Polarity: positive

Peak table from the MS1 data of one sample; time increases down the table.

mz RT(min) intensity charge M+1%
185.987 0.07 1.5e1 - -
143.963 0.10 1.5e1 - -
185.991 0.17 1.4e1 - -
143.961 0.19 1.9e1 - -
158.970 0.19 4.6e1 - -
117.937 0.19 1.7e1 - -
186.960 0.22 2.2e1 - -
128.955 0.23 2.7e1 - -
155.004 0.23 2.4e1 - -
114.975 0.25 1.1e1 - -
139.969 0.32 1.6e1 - -
135.946 0.36 1.0e1 - -
158.966 0.36 4.7e1 - -
102.094 0.37 2.0e1 - -
145.935 0.40 1.7e1 - -
145.957 0.41 1.2e1 - -
102.090 0.41 1.1e1 - -
128.956 0.41 2.9e1 - -
155.002 0.41 2.8e1 - -
158.968 0.44 3.4e1 - -
130.969 0.44 1.9e1 - -
142.964 0.47 1.8e1 - -
155.006 0.51 2.4e1 - -
117.938 0.51 1.5e1 - -
114.975 0.51 1.1e1 - -
128.955 0.56 2.3e1 - -
143.965 0.60 1.9e1 - -
139.966 0.60 1.5e1 - -
113.966 0.62 5.3e1 - -
186.958 0.62 1.6e1 - -
130.972 0.64 2.1e1 - -
102.093 0.64 2.1e1 - -
117.939 0.64 1.7e1 - -
146.168 0.68 5.0e1 - -
757.840 0.70 4.9e1 - -
753.870 0.70 3.9e1 - -
727.852 0.70 3.5e1 - -
168.052 0.70 1.1e1 - -
450.908 0.71 6.1e1 - -
584.894 0.71 6.0e1 - -
785.820 0.71 5.1e1 - -
784.827 0.71 4.9e1 - -
726.868 0.71 4.7e1 - -
442.874 0.71 4.6e1 - -
583.896 0.71 4.5e1 - -
783.833 0.71 3.9e1 - -
900.795 0.71 3.8e1 - -
400.946 0.71 3.3e1 - -
985.814 0.71 3.2e1 - -
724.879 0.71 3.2e1 - -
684.844 0.71 3.2e1 - -
133.004 0.71 3.2e1 - -
468.919 0.71 3.0e1 - -
110.317 0.71 3.0e1 - -
843.836 0.71 2.9e1 - -
984.810 0.71 2.7e1 - -
840.843 0.71 2.6e1 - -
813.340 0.71 2.2e1 2 155
484.857 0.71 2.2e1 - -
956.804 0.71 2.0e1 - -
284.054 0.71 1.9e1 - -
123.043 0.72 5.1e1 - -
110.263 0.72 5.0e1 - -
300.908 0.72 5.0e1 - -
645.855 0.72 4.9e1 - -
226.991 0.72 4.8e1 - -
451.908 0.72 4.1e1 - -
105.005 0.72 3.1e1 - -
482.861 0.72 2.8e1 - -
927.807 0.72 1.9e1 - -
538.870 0.72 1.8e1 - -
124.045 0.72 1.7e1 - -
274.974 0.72 1.6e1 - -
871.305 0.72 1.5e1 - -
271.953 0.73 5.5e1 - -
261.038 0.73 3.4e1 - -
297.951 0.73 3.3e1 - -
149.952 0.73 2.7e1 - -
115.992 0.73 2.6e1 - -
265.937 0.73 2.4e1 - -
301.902 0.74 4.2e1 - -
263.940 0.74 3.2e1 - -
222.915 0.74 2.0e1 - -
399.146 0.83 4.9e1 - -
298.998 0.85 3.7e1 - -
131.055 0.86 4.9e1 - -
118.090 0.86 4.9e1 - -
252.984 0.86 4.8e1 - -
203.057 0.88 4.6e1 - -
120.069 0.88 3.3e1 - -
1006.827 0.92 2.4e1 - -
696.232 0.93 5.1e1 2 66
712.201 0.93 4.2e1 - -
187.110 0.93 3.7e1 - -
631.156 0.93 3.6e1 - -
360.154 0.93 3.6e1 - -
576.102 0.93 3.3e1 - -
115.040 0.93 3.3e1 - -
448.180 0.94 4.2e1 - -
231.101 0.94 2.7e1 - -
354.112 0.94 2.5e1 - -
643.174 0.95 6.2e1 - -
462.196 0.95 4.7e1 - -
396.043 0.95 3.9e1 - -
728.143 0.95 3.7e1 - -
837.142 0.95 3.5e1 - -
776.113 0.95 3.3e1 - -
777.121 0.95 2.8e1 - -
797.144 0.96 6.2e1 - -
499.121 0.96 3.5e1 - -
1202.233 0.96 2.7e1 - -
278.036 0.96 2.9e1 - -
553.059 0.96 2.4e1 - -
457.020 0.97 2.1e1 - -
625.073 0.97 2.0e1 - -
169.013 0.98 5.0e1 - -
227.022 0.98 4.0e1 - -
382.322 0.98 1.6e1 - -
843.164 1.01 2.0e1 - -
806.177 1.01 1.2e1 - -
165.059 1.03 3.4e1 - -
797.136 1.03 2.5e1 - -
776.120 1.03 2.1e1 - -
414.037 1.03 1.2e1 - -
740.141 1.04 1.1e1 - -
396.044 1.05 4.4e1 - -
738.148 1.05 2.7e1 - -
397.047 1.05 2.3e1 - -
463.064 1.05 2.1e1 - -
349.065 1.05 1.1e1 - -
265.024 1.06 4.7e1 - -
335.072 1.06 2.5e1 - -
276.128 1.06 1.2e1 - -
487.045 1.06 1.1e1 - -
138.060 1.07 1.8e1 - -
102.059 1.07 1.8e1 - -
147.077 1.08 2.6e1 - -
245.002 1.08 1.4e1 - -
157.018 1.10 3.6e1 - -
276.000 1.10 2.7e1 - -
134.046 1.10 2.6e1 - -
264.024 1.11 3.7e1 - -
531.069 1.12 1.4e1 - -
131.036 1.12 1.4e1 - -
314.988 1.12 1.2e1 - -
189.040 1.14 3.7e1 - -
102.092 1.14 1.3e1 - -
205.955 1.15 2.0e1 - -
588.065 1.15 1.0e1 - -
127.041 1.16 2.0e1 - -
365.106 1.18 3.2e1 - -
158.963 1.18 1.2e1 - -
427.016 1.18 1.2e1 - -
451.997 1.19 2.1e1 - -
139.044 1.20 2.3e1 - -
157.015 1.21 4.1e1 - -
452.997 1.21 1.8e1 - -
588.075 1.21 1.2e1 - -
141.966 1.22 2.1e1 - -
141.022 1.22 1.2e1 - -
325.046 1.23 5.6e1 - -
148.062 1.23 4.8e1 - -
150.064 1.23 2.0e1 - -
111.007 1.23 1.5e1 - -
133.037 1.24 1.2e1 - -
247.044 1.25 3.5e1 - -
102.095 1.25 1.4e1 - -
405.986 1.25 1.3e1 - -
111.011 1.26 2.0e1 - -
392.971 1.26 1.6e1 - -
127.041 1.27 1.5e1 - -
451.990 1.28 1.9e1 - -
245.114 1.28 1.5e1 - -
101.021 1.28 1.3e1 - -
383.097 1.29 3.1e1 - -
119.094 1.31 1.3e1 - -
112.054 1.32 4.5e1 - -
115.040 1.32 4.0e1 - -
203.058 1.32 1.1e1 - -
136.064 1.33 5.9e1 - -
124.041 1.33 4.5e1 - -
189.039 1.33 3.4e1 - -
279.039 1.33 2.0e1 - -
224.082 1.33 1.1e1 - -
157.015 1.34 4.3e1 - -
143.035 1.34 2.0e1 - -
147.085 1.34 1.8e1 - -
185.011 1.34 5.5e1 - -
147.035 1.34 1.4e1 - -
189.044 1.36 4.9e1 - -
154.997 1.37 1.1e1 - -
437.992 1.39 2.3e1 - -
419.967 1.39 1.3e1 - -
165.057 1.40 4.7e1 - -
134.048 1.40 1.6e1 - -
127.040 1.40 1.3e1 - -
104.056 1.41 3.5e1 - -
148.064 1.41 3.3e1 - -
102.091 1.41 1.3e1 - -
130.973 1.42 1.3e1 - -
